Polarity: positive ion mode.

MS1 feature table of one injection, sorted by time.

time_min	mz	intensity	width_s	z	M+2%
0.04	236.947	6.1e0	2	-	-
0.08	111.023	7.1e0	4	-	-
0.10	304.890	3.0e0	4	-	-
0.11	186.964	2.6e1	7	-	-
0.13	151.958	4.1e0	7	-	-
0.14	135.950	6.1e0	5	-	-
0.14	139.029	3.0e0	8	-	-
0.15	139.963	1.1e1	4	-	-
0.17	391.300	5.1e0	2	-	-
0.18	186.959	2.6e1	4	-	-
0.19	241.886	9.1e0	4	-	-
0.20	107.955	7.1e0	8	-	-
0.20	223.074	3.0e0	6	-	-
0.21	408.800	5.1e0	6	-	-
0.22	135.943	9.1e0	4	-	-
0.22	363.799	3.0e0	5	-	-
0.23	117.937	1.2e1	7	-	-
0.23	163.939	5.1e0	6	-	-
0.25	158.009	1.4e1	4	-	-
0.25	142.966	1.2e1	4	-	-
0.26	143.959	1.7e1	8	-	-
0.27	107.950	4.1e0	6	-	-
0.27	100.508	3.0e0	4	-	-
0.27	129.950	3.0e0	3	-	-
0.28	128.955	3.2e1	7	-	-
0.28	149.029	3.0e0	4	-	-
0.29	140.995	4.1e0	5	-	-
0.32	112.954	9.1e0	6	-	-
0.32	191.934	2.0e0	6	-	-
0.34	145.935	2.2e1	4	-	-
0.35	143.964	1.7e1	8	-	-
0.37	139.024	3.0e0	5	-	-
0.38	118.950	7.8e0	2	-	-
0.38	129.948	2.0e0	5	-	-
0.39	130.971	3.6e1	9	-	-
0.39	156.973	7.1e0	5	-	-
0.40	139.970	1.7e1	7	-	-
0.40	149.035	3.0e0	3	-	-
0.43	236.938	7.1e0	5	-	-
0.43	111.026	6.8e0	5	-	-
